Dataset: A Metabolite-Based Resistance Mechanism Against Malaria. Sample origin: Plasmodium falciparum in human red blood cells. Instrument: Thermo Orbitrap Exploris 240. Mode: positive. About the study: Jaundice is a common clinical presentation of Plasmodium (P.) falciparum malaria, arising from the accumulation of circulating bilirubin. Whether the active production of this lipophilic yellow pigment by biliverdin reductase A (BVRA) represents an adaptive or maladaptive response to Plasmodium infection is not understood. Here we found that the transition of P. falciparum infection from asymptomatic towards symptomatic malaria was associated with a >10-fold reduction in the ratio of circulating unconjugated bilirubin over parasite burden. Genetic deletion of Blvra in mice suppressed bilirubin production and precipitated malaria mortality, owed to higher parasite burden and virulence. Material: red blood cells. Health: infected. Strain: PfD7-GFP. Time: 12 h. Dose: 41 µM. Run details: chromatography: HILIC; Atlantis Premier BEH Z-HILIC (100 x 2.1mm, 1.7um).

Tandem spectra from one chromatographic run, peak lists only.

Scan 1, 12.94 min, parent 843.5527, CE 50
main peaks (above 20% of base peak): 439.9120

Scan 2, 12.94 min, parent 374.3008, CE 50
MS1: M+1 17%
main peaks (above 20% of base peak): 211.1232	293.3305	95.0577	83.5261	241.5716	53.6808

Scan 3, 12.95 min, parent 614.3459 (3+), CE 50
main peaks (above 20% of base peak): 1746.6984	304.9715	1140.4005	720.8408	150.5565	377.8961	238.6063

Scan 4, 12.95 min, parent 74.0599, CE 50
main peaks (above 20% of base peak): 46.0651

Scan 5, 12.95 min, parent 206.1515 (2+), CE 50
main peaks (above 20% of base peak): 206.1520	58.0652	84.0808	241.1533	242.6142	348.9127	100.6622

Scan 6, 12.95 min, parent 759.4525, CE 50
main peaks (above 20% of base peak): 110.0715	84.0809	86.0966	120.0811	551.6263	252.0349

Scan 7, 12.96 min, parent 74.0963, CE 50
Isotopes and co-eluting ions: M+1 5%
other peaks (below 20%): 46.0651
main peaks (above 20% of base peak): 74.0964

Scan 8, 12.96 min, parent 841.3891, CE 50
main peaks (above 20% of base peak): 1054.5841	884.4595	960.2349

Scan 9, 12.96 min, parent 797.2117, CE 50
main peaks (above 20% of base peak): 452.8690

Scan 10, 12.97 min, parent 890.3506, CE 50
main peaks (above 20% of base peak): 654.3572

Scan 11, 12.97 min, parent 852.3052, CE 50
main peaks (above 20% of base peak): 110.0713	120.0812	129.1026	225.9302	478.3111

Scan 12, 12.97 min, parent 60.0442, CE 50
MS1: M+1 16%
other peaks (below 20%): 42.0338
main peaks (above 20% of base peak): 60.0443	43.0178

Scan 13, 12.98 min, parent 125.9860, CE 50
main peaks (above 20% of base peak): 108.0443	95.0906	65.9459

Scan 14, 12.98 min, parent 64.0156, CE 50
main peaks (above 20% of base peak): 45.4542	54.7003	44.8919	44.7735	43.7053	49.6538

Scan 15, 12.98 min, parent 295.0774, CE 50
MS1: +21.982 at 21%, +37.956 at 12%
main peaks (above 20% of base peak): 111.9163	197.0984

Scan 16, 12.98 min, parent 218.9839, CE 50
main peaks (above 20% of base peak): 99.3062	108.3692	108.2066	180.4110	202.3909	56.2940	195.5958

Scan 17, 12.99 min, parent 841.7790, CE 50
main peaks (above 20% of base peak): 654.3553	814.1797	655.3898	607.3193	762.9761	488.9623

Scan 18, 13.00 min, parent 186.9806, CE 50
main peaks (above 20% of base peak): 119.9760	118.9672	48.9167	43.2932	174.5617

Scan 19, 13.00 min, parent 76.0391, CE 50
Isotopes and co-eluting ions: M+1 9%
main peaks (above 20% of base peak): 76.0393	47.9056	58.4776	41.4598

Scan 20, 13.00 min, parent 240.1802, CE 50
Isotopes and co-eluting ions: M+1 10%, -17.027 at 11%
main peaks (above 20% of base peak): 108.0774	84.5460	61.6303	71.5255	75.9848	71.4876

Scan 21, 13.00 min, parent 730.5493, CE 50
main peaks (above 20% of base peak): 614.0757	387.2252	178.8701	180.9050

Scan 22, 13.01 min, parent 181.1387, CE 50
other peaks (below 20%): 164.1122	135.1146	76.0940	120.1032	99.0660	141.1651
main peaks (above 20% of base peak): 74.0785	61.0589	181.1389	121.0871

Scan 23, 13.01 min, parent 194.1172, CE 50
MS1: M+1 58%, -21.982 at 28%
other peaks (below 20%): 172.9401
main peaks (above 20% of base peak): 135.0441	194.1174	58.0651	107.0494

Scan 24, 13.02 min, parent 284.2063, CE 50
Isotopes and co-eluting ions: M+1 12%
main peaks (above 20% of base peak): 163.4044	168.5057	128.2518	131.1005	59.0133

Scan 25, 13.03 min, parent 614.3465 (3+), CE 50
main peaks (above 20% of base peak): 181.7909	170.6244	391.1243

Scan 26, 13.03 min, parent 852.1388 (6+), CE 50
main peaks (above 20% of base peak): 504.7593	5070.3149	2511.5288	1013.8400	997.6757	3738.8049	3868.9907	834.7493	1657.9738	586.8586

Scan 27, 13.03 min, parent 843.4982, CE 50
main peaks (above 20% of base peak): 110.0713	129.1022	120.0812	813.4311

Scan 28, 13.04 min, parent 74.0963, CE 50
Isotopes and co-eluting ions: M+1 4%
other peaks (below 20%): 46.0651
main peaks (above 20% of base peak): 74.0964

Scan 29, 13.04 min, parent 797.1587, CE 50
main peaks (above 20% of base peak): 797.2299	797.0599	1246.6433	1010.7211	971.3306

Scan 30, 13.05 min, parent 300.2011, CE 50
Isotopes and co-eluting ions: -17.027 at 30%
main peaks (above 20% of base peak): 59.2616	116.3255	107.0250

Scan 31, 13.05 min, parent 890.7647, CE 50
main peaks (above 20% of base peak): 654.3604	696.8716	538.2327

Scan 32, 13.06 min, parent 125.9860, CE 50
main peaks (above 20% of base peak): 108.0442	71.9319	46.2401	40.3645	45.1030	59.2731	42.7365	59.7204

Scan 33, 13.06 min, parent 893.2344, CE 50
other peaks (below 20%): 296.8476
main peaks (above 20% of base peak): 110.0711	129.1030	120.0812

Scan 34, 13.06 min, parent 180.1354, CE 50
other peaks (below 20%): 99.0565	134.1109	58.0745
main peaks (above 20% of base peak): 73.0751	74.0786	61.0590	180.1358	120.0838

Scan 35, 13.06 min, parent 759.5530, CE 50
main peaks (above 20% of base peak): 110.0714	120.0810	84.0804	86.0962	393.3562	330.3781	169.8476	460.7087

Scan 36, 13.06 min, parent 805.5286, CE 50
main peaks (above 20% of base peak): 110.0711	113.8470	773.0821	507.2946

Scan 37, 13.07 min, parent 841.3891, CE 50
main peaks (above 20% of base peak): 654.3658	767.4468	757.4018	772.4041	774.6500	774.4244

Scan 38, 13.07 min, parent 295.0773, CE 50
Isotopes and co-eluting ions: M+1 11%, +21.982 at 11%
main peaks (above 20% of base peak): 50.8475	78.1347	122.9740	165.3586

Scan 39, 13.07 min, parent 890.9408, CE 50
main peaks (above 20% of base peak): 654.3580	553.3160	772.4139	425.2143

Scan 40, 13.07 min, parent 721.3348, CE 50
main peaks (above 20% of base peak): 110.0711	249.9363	119.9613

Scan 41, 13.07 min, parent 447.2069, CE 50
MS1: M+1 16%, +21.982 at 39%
main peaks (above 20% of base peak): 175.1193	235.9681	363.0728	263.9378

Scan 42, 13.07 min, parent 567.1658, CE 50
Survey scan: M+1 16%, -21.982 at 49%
main peaks (above 20% of base peak): 197.1006	385.0315	145.1223	204.0233

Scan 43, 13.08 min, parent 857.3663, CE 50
main peaks (above 20% of base peak): 110.0714	129.1020	547.0234	120.0813	127.9767	185.9290

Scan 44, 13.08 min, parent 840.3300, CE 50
main peaks (above 20% of base peak): 110.0715	120.0806	112.8972	93.0446

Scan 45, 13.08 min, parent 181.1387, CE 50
other peaks (below 20%): 135.1142	76.0941	164.1120	117.1034	75.0626	44.0323
main peaks (above 20% of base peak): 74.0784	61.0589	181.1389	121.0873

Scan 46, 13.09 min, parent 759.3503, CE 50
main peaks (above 20% of base peak): 110.0714	84.0804	86.0963	347.1816

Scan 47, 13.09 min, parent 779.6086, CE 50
main peaks (above 20% of base peak): 475.6864

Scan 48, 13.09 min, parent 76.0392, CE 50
main peaks (above 20% of base peak): 76.0394	49.0373	40.3136	49.2798

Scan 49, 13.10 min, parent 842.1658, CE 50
other peaks (below 20%): 93.0446
main peaks (above 20% of base peak): 110.0711	120.0808	129.1023

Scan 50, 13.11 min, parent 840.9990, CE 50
main peaks (above 20% of base peak): 654.3618	454.0185	546.2670

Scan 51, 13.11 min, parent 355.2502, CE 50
main peaks (above 20% of base peak): 175.1191	54.8948	96.8856	214.0148

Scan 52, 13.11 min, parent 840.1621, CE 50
main peaks (above 20% of base peak): 110.0714	106.9170	375.4489	731.2427	91.0705	674.5336

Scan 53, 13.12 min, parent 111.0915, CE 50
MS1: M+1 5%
main peaks (above 20% of base peak): 111.0916	70.0651

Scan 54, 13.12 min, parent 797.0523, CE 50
main peaks (above 20% of base peak): 548.5302

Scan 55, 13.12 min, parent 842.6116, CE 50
other peaks (below 20%): 674.7231	528.1257	672.5347	264.9931
main peaks (above 20% of base peak): 110.0710	475.8683	129.1027	340.8577

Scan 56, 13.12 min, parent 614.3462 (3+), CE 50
main peaks (above 20% of base peak): 1684.2126	286.0288

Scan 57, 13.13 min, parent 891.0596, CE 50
main peaks (above 20% of base peak): 654.3552	767.4413	768.4391	845.4483	813.4122	553.3143	465.2641	693.3782	663.7441

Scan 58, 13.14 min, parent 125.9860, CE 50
main peaks (above 20% of base peak): 108.0444	81.0437	84.9597

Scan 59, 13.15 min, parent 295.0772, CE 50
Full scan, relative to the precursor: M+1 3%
main peaks (above 20% of base peak): 54.5660	150.9662

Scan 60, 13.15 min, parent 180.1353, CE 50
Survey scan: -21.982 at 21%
main peaks (above 20% of base peak): 61.0590	73.0751	74.0785	94.8787
